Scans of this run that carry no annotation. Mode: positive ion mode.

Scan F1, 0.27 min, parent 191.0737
80.946; 3
102.091; 6
122.923; 100
122.962; 5
134.017; 5
146.012; 7
174.012; 7
174.993; 4
175.052; 6
191.074; 97

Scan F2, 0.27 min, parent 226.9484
90.975; 100
137.964; 7
158.960; 48
169.987; 5
182.093; 5
184.009; 5
208.007; 8
226.949; 14

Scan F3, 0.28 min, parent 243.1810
104.105; 100
105.109; 4
185.956; 4
203.050; 32
243.183; 11

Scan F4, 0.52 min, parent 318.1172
86.095; 6
116.069; 3
119.039; 3
123.043; 10
129.101; 4
132.101; 6
136.074; 19
137.043; 100
138.048; 8
143.118; 5
165.053; 19
182.078; 45
189.121; 10
231.056; 3
316.192; 5

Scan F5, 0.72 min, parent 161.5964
85.025; 9
102.969; 8
103.049; 7
116.067; 17
116.980; 10
119.968; 6
120.079; 100
121.062; 14
122.081; 15
129.054; 8
130.097; 9
132.076; 8
134.996; 7
141.033; 8
142.971; 5
145.001; 9
153.079; 9
160.089; 4

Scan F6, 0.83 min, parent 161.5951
75.043; 3
93.069; 3
98.974; 10
100.972; 4
102.968; 3
105.068; 4
114.096; 4
116.068; 10
116.977; 3
118.940; 3
120.042; 3
120.080; 100
121.084; 5
122.941; 3
130.093; 10
132.075; 3
132.964; 4
142.954; 3
143.073; 6
145.048; 3
147.045; 4
148.946; 6
153.084; 5
158.089; 7

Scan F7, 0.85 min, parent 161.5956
80.048; 5
98.976; 18
101.078; 5
101.104; 3
112.084; 4
116.071; 7
116.986; 10
119.035; 5
120.079; 100
121.081; 11
127.023; 4
127.101; 4
130.092; 10
132.078; 15
144.063; 11
144.976; 4
152.034; 5
153.079; 4
153.104; 5

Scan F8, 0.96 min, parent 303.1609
110.068; 26
116.066; 13
118.084; 15
129.106; 15
133.059; 14
141.066; 15
143.117; 26
147.113; 18
152.065; 13
159.075; 25
159.099; 12
161.090; 14
173.128; 11
175.110; 24
186.087; 44
187.071; 36
189.082; 55
199.933; 12
201.123; 24
203.099; 20
210.129; 12
214.117; 21
215.105; 13
227.099; 12
231.107; 11
232.126; 21
257.140; 11
257.246; 77
259.128; 12
262.131; 13
275.252; 11
285.137; 22
285.277; 100
286.135; 16
301.134; 13
303.162; 38

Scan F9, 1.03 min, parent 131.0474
77.040; 6
85.031; 5
86.095; 20
90.948; 5
102.969; 6
103.054; 100
127.014; 4
131.048; 23

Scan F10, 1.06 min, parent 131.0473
84.078; 4
84.958; 13
86.094; 12
95.043; 4
103.053; 100
104.058; 11
105.047; 11
113.064; 9
119.014; 7
131.048; 70

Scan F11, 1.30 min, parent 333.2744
86.094; 17
120.077; 11
121.082; 10
127.091; 8
129.099; 9
131.052; 12
147.071; 29
148.056; 12
154.051; 9
156.076; 12
158.100; 9
159.071; 9
161.091; 18
171.080; 10
173.126; 23
176.106; 7
179.044; 8
179.069; 8
179.126; 8
186.019; 8
187.065; 9
199.773; 9
201.118; 19
215.132; 8
217.073; 11
228.130; 12
247.125; 10
275.086; 7
279.088; 10
285.102; 8
315.158; 15
322.147; 9
331.199; 20
331.223; 19
331.261; 89
333.272; 100

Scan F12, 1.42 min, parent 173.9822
89.079; 9
90.950; 6
100.991; 6
109.064; 7
116.945; 10
129.072; 10
130.099; 12
132.955; 11
133.923; 6
137.060; 6
138.082; 7
142.108; 10
142.952; 21
143.070; 7
146.137; 9
146.995; 9
150.966; 12
155.971; 100
156.118; 9
156.143; 5
156.973; 5
157.976; 7
165.055; 9
168.164; 5
168.985; 11
173.982; 85

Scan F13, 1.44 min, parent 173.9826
84.959; 8
111.984; 14
119.061; 4
125.984; 5
129.996; 6
132.954; 33
133.955; 10
136.948; 8
139.073; 8
142.090; 14
147.115; 12
148.969; 11
149.957; 7
150.967; 47
154.025; 9
154.960; 9
155.079; 7
155.973; 35
156.975; 7
167.095; 8
168.988; 7
173.983; 100

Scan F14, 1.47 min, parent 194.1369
85.084; 19
86.094; 49
110.070; 24
112.089; 21
114.948; 14
116.071; 21
120.080; 23
129.104; 30
130.084; 81
130.962; 19
132.120; 27
132.959; 56
133.096; 19
135.042; 39
135.076; 18
142.091; 37
144.061; 29
147.082; 20
147.113; 68
148.970; 21
153.961; 19
155.975; 51
158.092; 22
163.923; 22
164.982; 40
171.064; 21
171.984; 85
173.982; 17
175.115; 100
175.978; 15
176.959; 23
183.122; 20
188.973; 31
192.120; 26

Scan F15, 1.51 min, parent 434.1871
127.087; 3
129.101; 5
130.038; 3
138.045; 4
143.908; 4
154.099; 3
156.102; 3
169.095; 5
173.125; 4
186.118; 3
198.081; 3
201.069; 11
204.093; 3
209.086; 4
217.114; 3
217.994; 3
219.095; 4
234.103; 3
239.813; 3
240.096; 6
244.090; 4
246.130; 3
247.142; 4
280.093; 3
316.156; 3
317.084; 3
323.153; 5
387.190; 5
392.181; 6
397.168; 3
415.202; 4
416.173; 4
417.192; 4
432.212; 14
432.290; 3
434.185; 100

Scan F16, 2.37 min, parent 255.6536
84.045; 14
84.082; 7
86.096; 100
87.096; 10
93.042; 7
110.070; 12
120.081; 31
121.080; 10
129.068; 6
129.099; 15
130.086; 7
133.104; 8
157.096; 6
175.119; 6
178.132; 10
179.134; 5
189.070; 8
190.110; 11
197.126; 8
211.087; 7
214.993; 6
219.150; 6
223.148; 17
224.137; 59
234.140; 6
238.129; 7
239.102; 8
239.147; 7
251.149; 36
254.095; 8
254.145; 9

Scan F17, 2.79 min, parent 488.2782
86.096; 12
120.080; 10
129.101; 8
130.087; 3
136.075; 11
143.116; 3
147.111; 5
171.113; 3
175.117; 2
183.147; 10
185.093; 2
187.104; 4
201.123; 3
211.141; 7
215.137; 3
229.119; 3
229.152; 11
231.116; 2
242.148; 7
243.140; 2
244.090; 5
247.126; 2
260.158; 3
310.171; 2
339.202; 4
343.154; 4
357.172; 6
431.741; 9
432.233; 4
437.200; 2
454.227; 5
485.305; 2
485.942; 2
486.278; 7
486.767; 2
488.279; 100

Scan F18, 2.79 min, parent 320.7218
75.056; 3
84.079; 4
86.096; 37
110.067; 3
129.100; 8
130.084; 10
136.075; 5
142.122; 4
143.116; 100
144.120; 6
147.111; 20
152.107; 4
164.070; 17
171.111; 31
182.078; 23
183.143; 6
187.140; 12
197.125; 8
211.141; 6
215.136; 6
236.167; 4
260.193; 8
284.201; 4
294.207; 6
310.211; 3
313.715; 4
319.133; 5
319.166; 5

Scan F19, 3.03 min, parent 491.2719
84.041; 7
86.096; 51
110.069; 7
116.068; 10
120.079; 27
129.101; 9
136.074; 25
143.116; 11
145.059; 94
146.056; 8
147.109; 12
159.093; 9
171.111; 13
173.131; 9
176.123; 7
201.118; 19
213.118; 9
217.080; 8
228.131; 11
229.096; 8
229.117; 16
233.131; 12
263.137; 71
374.162; 8
473.239; 8
473.755; 9
484.927; 8
488.265; 15
488.306; 11
488.576; 29
488.775; 10
488.918; 23
489.247; 19
489.302; 7
489.593; 10
491.274; 100

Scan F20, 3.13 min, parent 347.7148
84.044; 3
86.096; 100
87.098; 4
110.071; 18
132.100; 87
133.102; 5
157.130; 3
178.132; 21
179.135; 3
190.108; 5
203.137; 21
204.142; 3
223.153; 29
224.154; 4
233.139; 5
242.149; 4
247.148; 5
251.147; 52
252.148; 5
268.175; 4
282.167; 26
302.161; 9
344.168; 5

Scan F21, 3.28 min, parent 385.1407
116.070; 6
120.078; 4
124.074; 9
162.091; 3
180.100; 100
181.103; 9
303.168; 62
304.172; 12
305.176; 3

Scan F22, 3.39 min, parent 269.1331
83.086; 6
84.079; 10
86.103; 5
126.085; 8
128.068; 10
133.101; 8
142.066; 8
147.111; 7
153.097; 7
153.128; 9
156.071; 8
158.098; 14
168.063; 7
168.093; 7
171.076; 10
171.115; 9
172.088; 5
173.133; 10
193.022; 6
200.020; 5
200.054; 6
233.115; 8
242.124; 7
242.207; 9
245.048; 7
248.095; 7
249.106; 7
250.045; 8
250.717; 14
251.133; 6
258.191; 8
259.143; 8
269.134; 100

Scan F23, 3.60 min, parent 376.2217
86.096; 100
120.079; 40
123.077; 17
136.071; 27
145.097; 22
151.110; 22
157.096; 19
166.080; 24
170.027; 21
179.094; 19
185.098; 22
196.056; 18
209.110; 26
215.118; 31
217.134; 66
221.150; 24
229.151; 75
230.129; 22
230.154; 32
236.123; 19
242.114; 23
243.110; 17
245.114; 33
257.129; 19
293.123; 19
293.206; 25
311.206; 24
314.109; 18
315.203; 20
344.117; 18
354.170; 17
357.222; 20
374.105; 22
374.156; 20
374.219; 23
376.225; 84

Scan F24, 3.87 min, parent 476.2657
84.046; 5
86.095; 12
88.040; 4
104.054; 4
116.066; 4
120.081; 4
129.100; 3
130.049; 100
132.102; 4
157.099; 5
205.093; 4
213.121; 3
245.103; 6
311.199; 7
323.203; 3
329.216; 4
330.212; 3
418.724; 3
473.229; 9
473.281; 6
474.260; 6
476.272; 43

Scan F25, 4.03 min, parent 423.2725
86.095; 20
109.061; 16
120.078; 42
131.080; 27
145.103; 21
149.094; 18
159.116; 23
193.121; 17
209.126; 18
223.149; 18
225.161; 18
227.141; 23
267.174; 15
269.187; 16
301.150; 100
302.161; 21
305.223; 18
321.221; 19
323.233; 41
333.215; 18
339.223; 23
341.253; 32
351.228; 51
352.229; 17
367.226; 25
369.242; 53
370.245; 40
371.249; 29
387.253; 58
388.253; 21
403.247; 35
405.265; 81
406.269; 28
421.187; 16
421.257; 74
423.274; 73

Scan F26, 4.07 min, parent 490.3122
86.096; 34
112.109; 16
129.101; 14
130.083; 8
141.088; 9
144.077; 8
149.092; 8
155.080; 35
184.128; 8
207.070; 9
213.125; 8
215.136; 9
217.131; 12
225.192; 63
226.198; 7
235.106; 12
243.135; 12
245.045; 8
245.154; 9
253.185; 21
256.123; 10
284.124; 38
293.210; 9
295.163; 11
319.221; 7
334.154; 8
347.136; 8
351.237; 11
366.272; 9
369.196; 10
402.185; 7
467.154; 12
469.180; 8
487.301; 10
488.287; 13
490.312; 100

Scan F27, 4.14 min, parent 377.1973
75.014; 10
99.081; 47
111.042; 21
135.076; 11
135.115; 11
139.076; 11
149.093; 13
151.111; 26
153.122; 12
157.082; 19
161.131; 26
163.110; 23
163.142; 10
171.115; 16
173.121; 16
179.143; 66
181.125; 13
191.102; 22
200.106; 12
209.115; 51
210.118; 28
211.118; 11
227.125; 19
232.099; 14
277.217; 100
278.218; 34
288.124; 10
293.200; 22
295.225; 96
296.232; 25
321.171; 13
343.188; 15
358.174; 14
359.198; 10
361.198; 20
375.171; 12

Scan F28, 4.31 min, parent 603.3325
86.094; 9
87.101; 6
136.075; 5
144.078; 9
157.098; 9
161.107; 7
183.148; 33
199.118; 3
205.099; 22
211.141; 13
213.121; 3
215.136; 4
217.080; 5
229.098; 4
233.093; 12
244.119; 3
274.186; 13
299.136; 15
312.197; 4
315.133; 5
317.146; 13
330.145; 8
331.153; 10
368.700; 4
371.247; 19
372.248; 11
415.236; 4
442.223; 4
443.235; 8
444.234; 3
494.754; 4
494.781; 4
549.698; 4
600.345; 3
601.330; 4
603.332; 100

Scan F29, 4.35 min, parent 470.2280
97.133; 7
104.051; 7
120.082; 7
143.105; 7
147.113; 7
159.087; 6
159.114; 9
181.074; 7
190.117; 7
196.130; 10
215.137; 11
221.060; 6
234.115; 9
254.125; 6
259.183; 8
261.180; 10
266.108; 10
267.114; 11
277.227; 10
295.198; 7
315.197; 9
317.145; 11
345.141; 100
345.801; 7
346.143; 14
351.174; 13
364.818; 7
422.248; 12
436.213; 8
454.223; 13
467.238; 8
467.313; 7
468.224; 7
468.259; 8
468.303; 11
470.225; 18

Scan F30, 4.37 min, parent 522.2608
84.079; 17
86.095; 42
104.051; 40
118.082; 14
123.075; 17
129.100; 25
141.081; 15
156.104; 16
158.108; 12
159.081; 13
163.112; 14
209.128; 14
211.110; 16
218.153; 16
226.113; 13
230.121; 14
235.129; 13
242.127; 12
247.877; 14
276.103; 24
277.224; 15
278.192; 14
287.840; 14
345.233; 17
368.186; 13
424.176; 14
436.267; 12
438.229; 13
439.717; 13
443.222; 13
450.234; 31
504.305; 13
519.244; 15
519.312; 20
522.261; 100

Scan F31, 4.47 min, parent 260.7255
83.085; 19
107.088; 11
109.100; 15
112.074; 17
113.064; 15
119.086; 10
133.103; 15
142.124; 12
152.123; 22
165.133; 10
172.078; 11
175.148; 14
176.147; 12
179.145; 11
181.136; 10
187.151; 17
191.056; 9
193.164; 16
216.120; 10
234.198; 26
239.089; 10
241.100; 12
242.759; 26
243.219; 100
244.207; 10
244.307; 10
250.143; 10
251.742; 16
259.110; 18
259.209; 11

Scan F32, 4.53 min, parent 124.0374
78.017; 4
116.969; 5
124.038; 100

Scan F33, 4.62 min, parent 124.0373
115.963; 3
124.038; 100

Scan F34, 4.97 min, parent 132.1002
86.096; 99
132.099; 100

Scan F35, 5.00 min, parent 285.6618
81.069; 9
119.084; 9
157.104; 6
159.112; 8
163.069; 8
165.023; 6
173.138; 6
176.069; 6
178.090; 8
184.091; 7
186.091; 6
197.110; 15
203.100; 9
206.112; 16
214.108; 6
215.117; 50
216.123; 6
219.894; 6
224.124; 100
225.127; 7
233.083; 7
233.128; 40
235.122; 5
237.077; 10
242.132; 40
251.138; 68
252.141; 8
254.143; 14
257.249; 6
260.144; 48
261.148; 7
262.845; 5
263.149; 27
265.149; 7
269.153; 7
272.156; 30

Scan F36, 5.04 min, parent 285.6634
81.068; 10
85.064; 8
95.087; 12
153.051; 6
154.066; 9
159.014; 6
164.076; 9
167.073; 6
171.035; 8
174.093; 8
176.076; 7
187.082; 20
191.104; 11
196.086; 9
197.056; 7
197.106; 12
200.108; 12
206.110; 32
214.104; 10
215.118; 77
217.073; 7
219.068; 10
224.123; 100
225.115; 12
225.163; 11
233.128; 72
242.130; 62
245.138; 17
251.138; 23
254.142; 13
260.145; 37
263.150; 44
269.108; 9
272.155; 38
274.306; 6

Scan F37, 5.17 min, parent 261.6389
81.071; 11
95.088; 7
129.065; 6
136.073; 5
143.083; 9
151.096; 6
157.102; 5
159.113; 6
166.066; 5
178.083; 8
184.099; 8
197.046; 9
201.039; 6
202.130; 8
203.061; 5
206.090; 7
208.110; 7
213.087; 5
214.099; 5
215.103; 5
223.116; 54
229.075; 9
232.121; 66
235.079; 5
241.126; 100
245.158; 7
250.090; 7
250.133; 30
250.795; 6
251.130; 7
253.135; 7
253.180; 5
258.090; 6
259.141; 13
260.134; 7

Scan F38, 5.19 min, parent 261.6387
83.086; 10
111.072; 16
113.062; 9
136.081; 11
137.096; 14
145.096; 12
147.117; 11
148.118; 10
159.114; 8
163.110; 11
164.073; 13
167.011; 10
167.108; 10
173.088; 22
181.084; 12
185.070; 16
191.100; 13
202.080; 13
203.062; 21
204.096; 9
205.108; 11
211.026; 11
211.121; 17
214.110; 28
216.104; 12
223.110; 44
232.071; 10
232.120; 100
235.059; 13
240.094; 11
241.125; 11
242.115; 15
243.170; 11
250.137; 24
251.122; 16
255.123; 11

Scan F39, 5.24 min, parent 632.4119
119.084; 3
149.132; 4
159.117; 3
173.129; 4
177.128; 4
195.131; 3
237.140; 3
337.252; 3
353.238; 3
355.261; 16
356.262; 5
373.274; 11
374.293; 4
391.280; 2
410.265; 5
411.215; 11
429.229; 14
430.237; 5
437.283; 3
446.278; 3
446.782; 3
447.200; 2
447.238; 26
448.246; 4
449.256; 4
465.250; 15
466.262; 6
483.265; 3
605.402; 9
605.896; 14
606.408; 6
614.407; 6
614.908; 4
616.431; 3
623.421; 3
632.413; 100

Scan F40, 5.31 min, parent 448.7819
123.081; 23
131.047; 19
137.080; 19
140.108; 19
144.089; 23
145.100; 25
147.116; 19
157.095; 25
159.114; 30
234.158; 19
291.684; 22
320.269; 24
337.247; 25
347.256; 37
353.250; 24
355.262; 83
356.260; 30
373.266; 29
395.295; 27
399.224; 28
410.254; 30
411.211; 39
411.287; 57
412.229; 21
415.250; 23
415.282; 29
419.268; 65
428.266; 30
429.150; 26
429.235; 49
430.223; 31
432.742; 21
437.276; 100
437.772; 39
446.299; 19
447.266; 57

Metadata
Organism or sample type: Mus musculus
Mass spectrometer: maXis
Study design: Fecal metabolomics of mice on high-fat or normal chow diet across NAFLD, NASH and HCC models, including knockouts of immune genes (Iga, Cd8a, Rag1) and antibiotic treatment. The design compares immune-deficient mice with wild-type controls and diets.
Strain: C57Bl/6
Treatment: high-fat diet
Health: obese only
Genotype: wild type
Time: 6 months
Material: feces
Method: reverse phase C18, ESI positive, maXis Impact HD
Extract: ethanol-water (9:1)
Antibiotics: none
Dataset: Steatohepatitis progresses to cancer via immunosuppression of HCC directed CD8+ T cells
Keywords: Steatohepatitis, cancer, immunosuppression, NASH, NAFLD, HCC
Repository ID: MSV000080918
